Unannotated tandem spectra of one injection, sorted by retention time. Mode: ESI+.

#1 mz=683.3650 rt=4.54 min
strong (>30%): 194.1178 266.1031 303.1701
medium (5-30%): 126.0913 192.1024 204.1028 220.0971 267.1054 319.2024 391.1857

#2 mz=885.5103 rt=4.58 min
strong (>30%): 885.5117
medium (5-30%): 343.1663 468.2500 760.4282 761.4323 883.4957
weak (<5%): 591.3178 593.3323 759.4211 882.4822

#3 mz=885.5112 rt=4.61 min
strong (>30%): 883.4960 885.5108
medium (5-30%): 343.1663 344.1696 468.2512 469.2534 593.3321 760.4276 761.4327
weak (<5%): 594.3381

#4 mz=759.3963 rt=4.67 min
strong (>30%): 270.1499 280.1338 303.1712 395.2330 595.3488
medium (5-30%): 252.1391 304.1754 396.2365 470.2659 596.3530

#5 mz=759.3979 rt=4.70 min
strong (>30%): 270.1501 280.1337 303.1704 395.2331 595.3500
medium (5-30%): 281.1362 304.1752 396.2373 470.2645 596.3537

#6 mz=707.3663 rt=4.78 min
strong (>30%): 582.2819 707.3651
medium (5-30%): 180.1029 290.1041 439.1858 457.1991 564.2715 580.2632 583.2817 595.3479

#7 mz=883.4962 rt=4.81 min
strong (>30%): 883.4954
medium (5-30%): 466.2340 467.2391 591.3151 756.3976 757.4022 758.4152 759.4180 760.4196 881.4819

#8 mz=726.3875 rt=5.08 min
strong (>30%): 541.2797 599.2873 726.3884
medium (5-30%): 416.1971 542.2846 583.2915 600.2932 601.3025 602.3048 666.3655

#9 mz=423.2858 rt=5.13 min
strong (>30%): 377.2808 378.2837 423.2851
medium (5-30%): 127.0473 301.1534 331.2735 359.2750 385.3134 405.2728 421.2567

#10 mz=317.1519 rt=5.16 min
strong (>30%): 180.1014
medium (5-30%): 119.0858 124.0751 181.1049 204.0335 206.0506 207.0548 222.0434 224.0582 240.0641

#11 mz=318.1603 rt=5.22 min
strong (>30%): 180.1016 206.0489
medium (5-30%): 80.0496 121.0884 137.0589 138.0899 181.1057 204.0347 218.1912 224.0606

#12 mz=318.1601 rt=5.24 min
strong (>30%): 137.0603 180.1027 206.0497
medium (5-30%): 80.0486 109.0657 121.0893 181.1046 218.1901 222.0459 224.0576

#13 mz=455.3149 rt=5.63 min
strong (>30%): 455.3095
medium (5-30%): 107.0859 133.0690 137.0952 145.1015 159.1163 163.1473 165.0888 168.1010 213.1597

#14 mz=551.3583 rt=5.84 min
strong (>30%): 180.1022
medium (5-30%): 136.1118 181.1066 259.1812 260.1838
weak (<5%): 126.0919 549.3726

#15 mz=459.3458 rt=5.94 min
strong (>30%): 457.3286 459.3454
medium (5-30%): 133.1015 135.1180 145.1038 149.1346 177.1636 189.1638 207.1747 327.0837

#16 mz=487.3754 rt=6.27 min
strong (>30%): 487.3753
medium (5-30%): 180.1006 485.3328
weak (<5%): 171.1174

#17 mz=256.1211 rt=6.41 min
strong (>30%): 188.0864 189.0916 196.0994 203.1066 205.1050 226.1093
medium (5-30%): 181.0780 195.0923 197.1053 217.1082

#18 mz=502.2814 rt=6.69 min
strong (>30%): 397.2434 415.2524 416.2563 433.2623 451.2724
medium (5-30%): 398.2471 434.2656 452.2745 499.3744 500.3781

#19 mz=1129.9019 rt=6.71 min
strong (>30%): 359.2953
medium (5-30%): 341.2849 360.2988
weak (<5%): 323.2744

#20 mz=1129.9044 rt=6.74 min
strong (>30%): 359.2946
medium (5-30%): 341.2860 360.2989
weak (<5%): 177.1670 209.1522 249.1884 361.2971

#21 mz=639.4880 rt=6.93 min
strong (>30%): 321.2083 339.2211 357.2329
medium (5-30%): 164.9186 322.2155 340.2203 341.1694 358.2352 375.2407 639.4902

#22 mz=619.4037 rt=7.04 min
strong (>30%): 321.2405
medium (5-30%): 322.2437 540.0063
weak (<5%): 619.4036

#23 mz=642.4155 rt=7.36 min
strong (>30%): 220.0380
medium (5-30%): 109.1024 122.0606 161.1319 221.0374 238.0465 256.0580 274.0675 369.3511 370.3551

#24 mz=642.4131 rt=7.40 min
strong (>30%): 220.0377
medium (5-30%): 122.0590 161.1342 175.1470 238.0451 274.0673 369.3547

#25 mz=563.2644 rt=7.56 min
strong (>30%): 563.2635
medium (5-30%): 128.9546 500.1362 504.2529 560.3940 561.4114
weak (<5%): 505.2623 545.2432

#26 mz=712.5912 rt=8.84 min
strong (>30%): 599.4287 694.5806 695.5773
medium (5-30%): 255.2100 600.4306 692.5613 693.5750 696.5813 710.5128

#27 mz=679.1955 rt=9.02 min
strong (>30%): 142.9387 538.5197 539.5222
medium (5-30%): 95.0847 144.9362 164.9210 264.8447 312.2904 511.2852 536.5420

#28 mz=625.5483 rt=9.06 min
strong (>30%): 622.0294 623.0314
medium (5-30%): 477.9891 540.0072 624.0300

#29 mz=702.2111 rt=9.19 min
strong (>30%): 223.0638 299.0615 355.0707 356.0729 371.1015
medium (5-30%): 281.0519 285.0113 341.0190 359.0299 429.0892

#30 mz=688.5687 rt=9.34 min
strong (>30%): 508.5088 509.5129 526.5187
medium (5-30%): 242.2484 266.2852 270.2801 284.2949 302.3041 490.5017 527.5220

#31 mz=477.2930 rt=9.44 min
strong (>30%): 253.0439 309.1064 365.1678
medium (5-30%): 91.0562 147.1183 254.0472 307.1134 310.1099 366.1694 415.3198

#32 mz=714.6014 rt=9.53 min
strong (>30%): 696.5927 697.5961
medium (5-30%): 695.5821 698.5977
weak (<5%): 128.0699

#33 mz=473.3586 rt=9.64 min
strong (>30%): 429.3321 473.3576
medium (5-30%): 120.9889 430.3416 471.3302
weak (<5%): 307.1069 309.1036 363.1755

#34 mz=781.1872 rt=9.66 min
strong (>30%): 781.1876
medium (5-30%): 355.0705 356.0715 357.0691
weak (<5%): 223.0645 281.0550 299.0627 358.0703 371.1043 373.1019

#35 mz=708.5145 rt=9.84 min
strong (>30%): 708.5184
medium (5-30%): 309.2599 337.2505 355.2639 430.2944
weak (<5%): 145.1016 199.1485 245.1530 412.2847 452.2823

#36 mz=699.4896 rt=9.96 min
strong (>30%): 578.5102 669.4832 699.4875
medium (5-30%): 414.3045 443.3473 534.4862 554.4553 579.5135 670.4782 697.4783

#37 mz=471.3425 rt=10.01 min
strong (>30%): 104.9928 471.3417
medium (5-30%): 411.3197 412.3256

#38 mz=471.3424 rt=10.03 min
strong (>30%): 104.9922 471.3410
medium (5-30%): 411.3255 412.3242

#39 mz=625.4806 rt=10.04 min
strong (>30%): 622.0284
medium (5-30%): 477.9910 540.0078 558.0171 623.0314 625.4811
weak (<5%): 475.9942 623.4599

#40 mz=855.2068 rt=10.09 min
strong (>30%): 855.2076
medium (5-30%): 223.0636 355.0711 356.0722 357.0691
weak (<5%): 299.0607 343.0164 371.1048 373.1068 430.0886

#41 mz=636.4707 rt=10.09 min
strong (>30%): 578.5121 579.5171
medium (5-30%): 80.9466 82.9423 357.2794 565.5089 576.4974 580.5131 633.1596 634.1459

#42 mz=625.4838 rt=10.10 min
strong (>30%): 622.0281
medium (5-30%): 477.9890 540.0063 623.0318 625.4822
weak (<5%): 558.0182

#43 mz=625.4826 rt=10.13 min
strong (>30%): 622.0291 623.0327 625.4811
medium (5-30%): 261.1462 477.9908 540.0070
weak (<5%): 558.0168

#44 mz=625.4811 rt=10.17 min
strong (>30%): 622.0295 623.0302 625.4813
medium (5-30%): 261.1461 332.2331 477.9910 540.0062 623.4661
weak (<5%): 475.9927 558.0192

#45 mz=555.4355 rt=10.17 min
strong (>30%): 555.4370
medium (5-30%): 264.2695 282.2807 552.6424
weak (<5%): 252.2650 266.2817 270.2742 284.2931 300.2879 538.5269

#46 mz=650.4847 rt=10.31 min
strong (>30%): 592.5278 593.5334
medium (5-30%): 80.9489 324.2081 594.5298 608.4201 609.4210 617.4494 647.5234 648.1005

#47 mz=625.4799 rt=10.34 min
strong (>30%): 622.0292
medium (5-30%): 540.0054 558.0163 623.0341 625.4825
weak (<5%): 393.9711 455.9899 475.9972 477.9879

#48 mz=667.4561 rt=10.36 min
strong (>30%): 667.4528
medium (5-30%): 416.3170 548.5040 606.5090 664.6006 665.4327 665.5308
weak (<5%): 323.2801 499.3729 664.4767

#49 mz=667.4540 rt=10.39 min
strong (>30%): 606.5061 607.5081 667.4523
medium (5-30%): 546.4861 547.4934 608.5136 664.6028 665.5337 665.6084
weak (<5%): 548.5142

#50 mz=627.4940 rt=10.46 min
strong (>30%): 625.4827 627.4965
medium (5-30%): 560.5047 624.0314 625.3991
weak (<5%): 159.1142 355.2686 499.3684 625.0388 625.3051

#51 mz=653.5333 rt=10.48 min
strong (>30%): 653.5335
medium (5-30%): 145.1037 149.1310 245.1537 309.2591 310.2619 337.2496 338.2624 355.2636 356.2667

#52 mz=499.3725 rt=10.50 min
strong (>30%): 104.9927 499.3730
medium (5-30%): 119.0085 439.3584
weak (<5%): 497.2800

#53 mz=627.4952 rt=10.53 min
strong (>30%): 625.4814 627.4961
medium (5-30%): 499.3691 625.4021
weak (<5%): 104.9915 209.1186 226.9559 560.4969 624.0367 625.0269

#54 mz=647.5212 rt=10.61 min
strong (>30%): 647.5229
medium (5-30%): 264.2693 351.2501 644.4904 645.5104

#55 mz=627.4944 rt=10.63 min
strong (>30%): 625.4869 627.4968
medium (5-30%): 333.2395 572.4999 624.0353 625.3959
weak (<5%): 562.5107 570.4845 625.0367 625.3144

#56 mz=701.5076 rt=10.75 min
strong (>30%): 419.2575 701.5084
medium (5-30%): 380.2476 420.2576 438.2927 467.3076 680.6049 681.6068
weak (<5%): 200.9545 389.2538

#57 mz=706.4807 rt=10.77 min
strong (>30%): 706.4805
weak (<5%): 158.9653 513.3867 551.3304 552.3334 607.3932 608.3875 675.5018 703.5155

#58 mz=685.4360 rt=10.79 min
strong (>30%): 685.4362

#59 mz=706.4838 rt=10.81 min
strong (>30%): 706.4843
medium (5-30%): 495.2668 496.2671 551.3286 552.3323 607.3895 608.3948 663.4525 664.4528
weak (<5%): 703.5193

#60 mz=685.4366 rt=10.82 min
strong (>30%): 685.4361

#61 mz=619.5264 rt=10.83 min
strong (>30%): 323.2553 540.0043 619.5261
medium (5-30%): 321.2386 393.9684 455.9861 475.9960 477.9871 558.0217 617.5109

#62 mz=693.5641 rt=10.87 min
strong (>30%): 693.5637
weak (<5%): 216.9226 226.9489 331.2247 353.2708 438.2900 527.4023 628.5087 680.6003 691.4570

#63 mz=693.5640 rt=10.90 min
strong (>30%): 693.5646
weak (<5%): 149.1306 226.9533 323.2766 341.2867 353.2676 354.2644 363.2940 416.3185 691.4706

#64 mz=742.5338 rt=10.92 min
strong (>30%): 742.5356
medium (5-30%): 460.2811 461.2830
weak (<5%): 462.2876 701.5082 702.5114 703.5121 740.1689 740.5023 740.8393

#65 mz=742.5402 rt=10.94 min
strong (>30%): 742.5366
medium (5-30%): 460.2805 461.2860 701.5106 702.5142
weak (<5%): 681.5340 703.5206 739.5695 740.5031 740.8447

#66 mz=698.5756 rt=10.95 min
strong (>30%): 323.2766 341.2843 416.3162
medium (5-30%): 151.1147 158.0810 342.2899 417.2386 417.3192 695.5648 696.5627

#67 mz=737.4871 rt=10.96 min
strong (>30%): 701.5096 702.5128
medium (5-30%): 609.4845 679.5300 680.5369 703.5153

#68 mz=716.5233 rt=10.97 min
strong (>30%): 716.5181
medium (5-30%): 460.2786 461.2823 467.8073 547.4763 713.4638

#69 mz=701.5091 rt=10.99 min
strong (>30%): 701.5099
medium (5-30%): 323.2687 355.0768 416.3151 417.2395 569.4530 570.4556 698.6199
weak (<5%): 341.2880 417.3262

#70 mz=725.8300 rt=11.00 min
strong (>30%): 725.8288
medium (5-30%): 685.4397 686.4361
weak (<5%): 226.9571 687.4362 723.5461

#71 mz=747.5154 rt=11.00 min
strong (>30%): 681.5670 701.5098 702.5112
medium (5-30%): 609.4810 682.5685 703.5157 725.4868 725.8275 726.1726 744.5447

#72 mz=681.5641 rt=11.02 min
strong (>30%): 681.5636
medium (5-30%): 679.5385
weak (<5%): 216.9199 679.4127

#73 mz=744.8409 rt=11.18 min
strong (>30%): 744.8403
medium (5-30%): 158.9660 216.9200 226.9528

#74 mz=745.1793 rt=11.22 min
strong (>30%): 745.1757
medium (5-30%): 226.9525
weak (<5%): 158.9655 306.8958

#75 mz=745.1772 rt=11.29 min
strong (>30%): 745.1758
medium (5-30%): 703.5256
weak (<5%): 200.9551 559.5115 560.5176 683.4886 704.5428 743.2966 743.4672 743.5789

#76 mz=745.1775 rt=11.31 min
strong (>30%): 745.1783
medium (5-30%): 703.5237
weak (<5%): 559.5134 609.4801 676.5877 677.5726 704.5283

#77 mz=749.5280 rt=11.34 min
strong (>30%): 703.5241 704.5280
medium (5-30%): 329.2448 419.2577 683.5039 705.5342 745.8397 746.1818 746.5137

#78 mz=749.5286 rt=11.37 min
strong (>30%): 703.5248 704.5272
medium (5-30%): 419.2538 420.2606 705.5341 745.8509 746.1725

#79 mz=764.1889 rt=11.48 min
strong (>30%): 764.1888
medium (5-30%): 158.9645 216.9242 226.9518

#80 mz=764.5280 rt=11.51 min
strong (>30%): 764.5261
weak (<5%): 158.9626 218.9257

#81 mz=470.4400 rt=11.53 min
strong (>30%): 470.4364
medium (5-30%): 129.9908 132.9872

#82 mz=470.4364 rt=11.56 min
strong (>30%): 470.4363
medium (5-30%): 453.4170
weak (<5%): 64.9784 90.9789

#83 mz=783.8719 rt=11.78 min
strong (>30%): 783.8719
medium (5-30%): 226.9499 781.1904 782.1874

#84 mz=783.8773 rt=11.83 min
strong (>30%): 783.8731
weak (<5%): 187.0354 226.9512 781.1729

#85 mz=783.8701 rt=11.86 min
strong (>30%): 783.8726
medium (5-30%): 781.1938
weak (<5%): 158.9647 226.9476 782.1953

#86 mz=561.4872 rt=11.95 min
strong (>30%): 559.5180
medium (5-30%): 158.9640 559.1367 559.3808 561.4888

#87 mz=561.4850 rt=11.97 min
strong (>30%): 559.5175
medium (5-30%): 150.0529 559.3877 561.4871
weak (<5%): 158.9659 559.1227

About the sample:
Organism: Homo sapiens
Instrument: maXis
Study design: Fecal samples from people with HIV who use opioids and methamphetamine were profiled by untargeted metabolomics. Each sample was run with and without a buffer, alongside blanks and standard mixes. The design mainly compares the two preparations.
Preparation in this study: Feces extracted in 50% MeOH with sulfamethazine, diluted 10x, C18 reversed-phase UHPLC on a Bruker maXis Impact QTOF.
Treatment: no buffer
Clinical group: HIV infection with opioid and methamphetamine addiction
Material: feces
Extract: 50% methanol
Method: C18 RP-UHPLC, Bruker maXis Impact
Data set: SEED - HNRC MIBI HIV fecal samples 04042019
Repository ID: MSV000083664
